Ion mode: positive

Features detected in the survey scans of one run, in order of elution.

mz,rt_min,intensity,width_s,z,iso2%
668.592,17.31,1.4e2,9,-,-
629.547,17.31,1.4e2,8,-,-
657.556,17.31,1.3e2,8,-,-
555.435,17.31,8.2e1,5,-,-
765.542,17.31,7.7e1,4,-,-
431.324,17.31,6.7e1,6,-,-
732.701,17.31,6.7e1,11,-,-
787.620,17.31,5.0e1,3,-,-
336.286,17.31,4.5e1,6,-,-
658.498,17.32,1.3e2,8,-,-
569.572,17.32,9.9e1,8,-,-
790.581,17.32,7.0e1,9,-,-
371.267,17.32,6.6e1,8,-,-
575.401,17.32,5.8e1,7,-,-
457.336,17.32,5.8e1,4,-,-
717.528,17.32,5.5e1,4,-,-
367.308,17.32,4.7e1,5,-,-
611.175,17.32,4.0e1,3,-,-
527.422,17.33,1.3e2,5,-,-
462.394,17.33,1.1e2,7,-,-
501.403,17.33,9.8e1,7,-,-
460.373,17.33,8.6e1,5,-,-
625.523,17.33,8.0e1,4,-,-
456.441,17.33,7.8e1,3,-,-
716.534,17.33,7.5e1,6,-,-
694.696,17.33,7.2e1,7,-,-
377.309,17.33,5.0e1,3,-,-
627.527,17.34,1.3e2,4,-,-
559.479,17.34,1.2e2,12,-,-
408.349,17.34,1.1e2,7,-,-
703.529,17.34,9.0e1,5,-,-
695.587,17.34,8.5e1,4,-,-
598.607,17.34,7.7e1,9,-,-
653.663,17.34,6.8e1,5,-,-
444.339,17.34,6.1e1,4,-,-
744.708,17.34,5.8e1,12,-,-
667.677,17.34,5.1e1,17,-,-
640.560,17.34,1.6e2,11,-,-
473.365,17.34,1.2e2,8,-,-
366.315,17.34,1.2e2,50,-,-
503.417,17.34,1.2e2,6,-,-
645.593,17.34,1.1e2,6,-,-
832.225,17.34,6.4e1,6,-,-
758.582,17.34,6.4e1,3,-,-
406.331,17.34,6.2e1,18,-,-
948.701,17.34,6.1e1,2,1,-
734.705,17.34,6.1e1,4,-,-
354.287,17.34,5.3e1,4,-,-
617.563,17.35,1.4e2,8,-,-
513.412,17.35,1.1e2,6,-,-
570.583,17.35,9.2e1,8,-,-
555.553,17.35,8.6e1,5,-,-
533.356,17.35,8.3e1,11,-,-
689.653,17.35,7.7e1,6,-,-
472.376,17.35,6.9e1,7,-,-
381.320,17.35,6.5e1,18,-,-
500.499,17.35,6.1e1,12,-,-
918.678,17.35,6.0e1,5,-,-
432.346,17.35,5.8e1,15,-,-
779.616,17.35,4.7e1,3,-,-
904.671,17.36,1.4e2,6,-,-
517.435,17.36,1.2e2,4,-,-
451.392,17.36,1.2e2,8,-,-
678.673,17.36,1.1e2,3,-,-
435.359,17.36,8.0e1,14,-,-
511.395,17.36,5.8e1,3,-,-
398.356,17.36,5.6e1,3,-,-
322.293,17.36,4.2e1,4,-,-
690.661,17.37,1.4e2,8,-,-
543.441,17.37,1.4e2,11,-,-
499.396,17.37,1.1e2,13,-,-
568.458,17.37,1.0e2,13,-,-
909.631,17.37,8.1e1,4,-,-
711.599,17.37,8.0e1,6,-,-
706.698,17.37,7.6e1,4,-,-
753.608,17.37,5.8e1,4,-,-
497.379,17.37,4.3e1,4,-,-
631.574,17.38,1.4e2,5,-,-
654.566,17.38,1.3e2,4,-,-
637.619,17.38,1.3e2,11,-,-
511.490,17.38,1.2e2,10,-,-
688.523,17.38,1.2e2,3,1,-
488.397,17.38,1.0e2,4,-,-
597.492,17.38,9.6e1,10,-,-
527.519,17.38,8.9e1,4,-,-
703.540,17.38,8.8e1,6,-,-
905.687,17.38,8.4e1,7,1,-
392.309,17.38,7.4e1,8,-,-
382.332,17.38,5.7e1,14,-,-
998.258,17.38,5.0e1,6,-,-
865.606,17.39,1.3e2,5,-,-
721.552,17.39,8.7e1,5,-,-
426.392,17.39,8.4e1,9,-,-
724.642,17.39,7.9e1,8,-,-
667.562,17.39,7.3e1,4,-,-
556.568,17.39,7.3e1,20,-,-
352.304,17.39,6.0e1,3,-,-
919.693,17.39,4.9e1,4,-,-
451.390,17.39,1.3e2,23,-,-
647.605,17.39,1.2e2,3,-,-
599.507,17.39,1.2e2,6,-,-
832.219,17.39,7.6e1,24,-,-
584.494,17.40,1.5e2,8,-,-
450.396,17.40,1.4e2,33,-,-
623.614,17.40,1.4e2,4,-,-
555.545,17.40,9.8e1,8,-,-
639.522,17.40,9.4e1,7,-,-
665.649,17.40,8.7e1,9,-,-
483.373,17.40,8.5e1,7,-,-
417.306,17.40,8.0e1,26,-,-
711.609,17.40,7.3e1,4,-,-
291.253,17.40,5.1e1,6,-,-
215.124,17.40,5.1e1,4,-,-
368.314,17.40,5.0e1,4,-,-
349.288,17.40,4.3e1,5,-,-
821.580,17.41,1.2e2,2,-,-
495.455,17.42,1.3e2,17,-,-
668.598,17.42,1.3e2,4,-,-
673.580,17.42,1.2e2,6,-,-
645.590,17.42,1.2e2,13,-,-
569.462,17.42,9.4e1,4,-,-
447.357,17.42,9.2e1,12,-,-
786.624,17.42,8.6e1,6,-,-
694.690,17.42,8.5e1,7,-,-
746.554,17.42,8.3e1,3,-,-
555.446,17.42,8.0e1,4,-,-
830.639,17.42,7.2e1,9,-,-
433.344,17.42,6.6e1,14,-,-
428.411,17.42,5.8e1,11,-,-
368.311,17.42,5.8e1,5,-,-
678.663,17.43,1.4e2,9,-,-
638.641,17.43,1.3e2,8,1,-
481.434,17.43,1.2e2,5,-,-
527.416,17.43,1.1e2,5,-,-
661.621,17.43,1.0e2,12,-,-
653.543,17.43,9.2e1,7,-,-
423.355,17.43,8.7e1,5,-,-
456.444,17.43,7.9e1,10,-,-
528.533,17.43,6.6e1,7,-,-
433.337,17.43,6.6e1,6,-,-
631.570,17.44,1.4e2,3,-,-
467.425,17.44,1.1e2,7,-,-
669.569,17.44,1.0e2,5,-,-
726.628,17.44,1.0e2,11,-,-
470.456,17.44,9.2e1,19,-,-
415.299,17.44,9.1e1,12,-,-
659.503,17.44,8.5e1,13,-,-
431.328,17.44,7.1e1,4,-,-
672.507,17.44,6.4e1,15,-,-
525.397,17.44,5.9e1,4,-,-
752.644,17.44,4.9e1,4,-,-
640.548,17.45,1.5e2,3,-,-
497.474,17.45,1.2e2,10,-,-
639.534,17.45,1.2e2,4,-,-
439.391,17.45,1.2e2,5,-,-
453.403,17.45,1.1e2,32,-,-
599.513,17.45,1.1e2,4,-,-
513.407,17.45,1.1e2,6,-,-
697.597,17.45,7.6e1,5,-,-
750.508,17.45,7.4e1,7,-,-
103.958,17.45,3.7e1,3,-,-
581.566,17.45,1.5e2,4,-,-
671.578,17.45,1.1e2,8,-,-
484.480,17.45,1.0e2,28,-,-
793.549,17.45,8.5e1,7,-,-
405.313,17.45,7.3e1,22,-,-
412.381,17.45,6.6e1,6,-,-
703.672,17.45,5.1e1,7,-,-
733.538,17.46,1.3e2,6,-,-
597.597,17.46,1.1e2,9,-,-
421.342,17.46,8.6e1,22,-,-
411.353,17.46,7.5e1,12,-,-
442.431,17.46,6.6e1,15,-,-
770.652,17.46,6.6e1,5,-,-
690.521,17.46,6.1e1,4,-,-
354.291,17.46,6.0e1,13,-,-
442.335,17.46,4.1e1,6,-,-
835.649,17.46,3.7e1,4,-,-
511.487,17.47,1.4e2,7,-,-
488.405,17.47,1.2e2,5,-,-
731.549,17.47,9.3e1,4,-,-
721.571,17.47,7.8e1,2,-,-
418.327,17.47,5.5e1,9,-,-
905.669,17.47,4.8e1,3,-,-
689.506,17.48,1.1e2,4,1,-
680.679,17.48,9.1e1,5,-,-
659.614,17.48,8.4e1,4,-,-
313.229,17.48,5.9e1,6,-,-
672.611,17.49,1.5e2,8,-,-
463.390,17.49,1.4e2,97,-,-
712.614,17.49,1.2e2,18,-,-
568.462,17.49,8.6e1,4,-,-
500.413,17.49,7.6e1,6,-,-
737.570,17.49,7.1e1,4,-,-
469.441,17.49,6.6e1,3,-,-
704.525,17.49,6.5e1,6,-,-
660.491,17.49,6.1e1,4,-,-
408.348,17.50,1.2e2,22,-,-
655.553,17.50,1.1e2,5,-,-
569.567,17.50,1.0e2,8,-,-
